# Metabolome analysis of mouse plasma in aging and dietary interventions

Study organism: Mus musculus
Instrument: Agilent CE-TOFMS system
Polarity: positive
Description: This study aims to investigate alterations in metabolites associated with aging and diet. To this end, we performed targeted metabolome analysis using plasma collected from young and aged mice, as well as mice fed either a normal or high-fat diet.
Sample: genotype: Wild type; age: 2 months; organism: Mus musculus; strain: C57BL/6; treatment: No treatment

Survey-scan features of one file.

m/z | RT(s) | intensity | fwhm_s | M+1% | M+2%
68.024 | 2244 | 4.2e3 | 9 | - | -
116.986 | 2244 | 4.0e3 | 12 | - | -
134.035 | 2244 | 2.2e3 | 18 | - | -
84.960 | 2244 | 2.2e3 | 13 | - | -
84.077 | 2245 | 2.5e3 | 52 | - | -
421.354 | 2246 | 2.4e3 | 258 | - | -
151.089 | 2248 | 4.3e3 | 27 | - | -
66.709 | 2248 | 4.1e3 | 5 | - | -
87.084 | 2249 | 2.4e3 | 5 | - | -
64.946 | 2250 | 2.3e3 | 6 | - | -
135.012 | 2251 | 4.6e3 | 5 | - | -
207.033 | 2252 | 6.3e3 | 23 | - | -
174.993 | 2252 | 4.9e3 | 27 | - | -
191.039 | 2252 | 6.7e3 | 12 | - | -
211.042 | 2252 | 2.8e3 | 7 | - | -
66.578 | 2253 | 4.8e3 | 6 | - | -
66.024 | 2254 | 8.8e3 | 6 | - | -
87.080 | 2254 | 2.6e3 | 6 | - | -
425.220 | 2255 | 7.7e3 | 18 | - | -
75.048 | 2256 | 4.5e3 | 9 | - | -
66.954 | 2256 | 3.3e3 | 6 | - | -
267.235 | 2256 | 2.9e3 | 11 | - | -
197.229 | 2256 | 2.4e3 | 47 | - | -
93.024 | 2257 | 6.0e3 | 4 | - | -
151.096 | 2257 | 3.8e3 | 5 | - | -
192.052 | 2257 | 3.0e3 | 18 | - | -
311.063 | 2257 | 2.4e3 | 15 | - | -
251.040 | 2258 | 5.8e3 | 10 | - | -
108.066 | 2258 | 5.4e3 | 17 | - | -
237.052 | 2258 | 4.7e3 | 11 | - | -
311.071 | 2258 | 2.6e3 | 5 | - | -
265.027 | 2258 | 5.9e3 | 19 | - | -
109.051 | 2258 | 3.4e3 | 19 | - | -
128.996 | 2258 | 3.0e3 | 17 | - | -
156.038 | 2258 | 3.0e3 | 19 | - | -
223.041 | 2259 | 4.8e3 | 19 | - | -
296.074 | 2259 | 2.2e3 | 13 | - | -
66.005 | 2260 | 8.6e3 | 8 | - | -
63.045 | 2260 | 6.1e3 | 18 | - | -
107.073 | 2260 | 3.8e3 | 9 | - | -
131.032 | 2260 | 3.1e3 | 20 | - | -
249.089 | 2260 | 4.2e3 | 23 | - | -
235.069 | 2261 | 5.1e3 | 18 | - | -
77.062 | 2261 | 3.0e3 | 23 | - | -
123.066 | 2261 | 2.9e3 | 18 | - | -
87.084 | 2261 | 2.4e3 | 9 | - | -
203.054 | 2262 | 6.7e3 | 13 | - | -
225.040 | 2262 | 5.2e3 | 18 | - | -
249.051 | 2262 | 3.0e3 | 17 | - | -
165.059 | 2262 | 2.3e3 | 3 | - | -
67.489 | 2262 | 2.3e3 | 3 | - | -
64.937 | 2262 | 2.2e3 | 5 | - | -
68.017 | 2262 | 3.8e3 | 7 | - | -
177.059 | 2262 | 3.4e3 | 7 | - | -
107.069 | 2263 | 3.7e3 | 15 | - | -
187.037 | 2263 | 3.5e3 | 19 | - | -
237.047 | 2264 | 4.4e3 | 7 | - | -
297.239 | 2264 | 2.7e3 | 5 | - | -
66.450 | 2264 | 5.8e3 | 5 | - | -
191.039 | 2266 | 7.2e3 | 10 | - | -
66.319 | 2266 | 7.1e3 | 5 | - | -
211.036 | 2267 | 2.7e3 | 8 | - | -
219.021 | 2267 | 2.3e3 | 9 | - | -
66.347 | 2268 | 6.7e3 | 5 | - | -
67.304 | 2268 | 2.6e3 | 9 | - | -
66.418 | 2268 | 5.7e3 | 7 | - | -
107.073 | 2268 | 3.7e3 | 14 | - | -
67.276 | 2269 | 2.7e3 | 6 | - | -
297.245 | 2270 | 2.8e3 | 44 | - | -
67.555 | 2270 | 2.2e3 | 7 | - | -
211.041 | 2270 | 2.2e3 | 6 | - | -
68.016 | 2272 | 4.1e3 | 5 | - | -
65.991 | 2274 | 8.8e3 | 4 | - | -
162.996 | 2274 | 3.3e3 | 6 | - | -
67.522 | 2274 | 2.3e3 | 5 | - | -
64.980 | 2275 | 2.7e3 | 5 | - | -
87.080 | 2275 | 2.6e3 | 17 | - | -
66.644 | 2276 | 4.7e3 | 9 | - | -
75.051 | 2276 | 3.8e3 | 10 | - | -
457.353 | 2276 | 3.3e3 | 181 | - | -
153.035 | 2277 | 6.6e3 | 3 | - | -
75.079 | 2277 | 5.6e3 | 10 | - | -
125.043 | 2277 | 2.3e3 | 10 | - | -
66.437 | 2278 | 5.6e3 | 3 | - | -
163.002 | 2278 | 4.3e3 | 5 | - | -
64.017 | 2278 | 3.1e3 | 23 | - | -
195.031 | 2279 | 2.5e3 | 3 | - | -
66.230 | 2280 | 8.6e3 | 7 | - | -
116.991 | 2280 | 6.3e3 | 5 | - | -
177.013 | 2280 | 2.2e3 | 8 | - | -
135.027 | 2280 | 3.3e3 | 25 | - | -
64.918 | 2281 | 2.3e3 | 3 | - | -
97.172 | 2282 | 5.3e3 | 89 | - | -
65.986 | 2282 | 9.0e3 | 9 | - | -
66.691 | 2282 | 4.4e3 | 5 | - | -
83.149 | 2283 | 2.7e3 | 77 | - | -
67.351 | 2283 | 2.7e3 | 7 | - | -
64.020 | 2284 | 3.1e3 | 21 | - | -
267.235 | 2284 | 2.4e3 | 27 | - | -
93.024 | 2285 | 6.8e3 | 92 | - | -
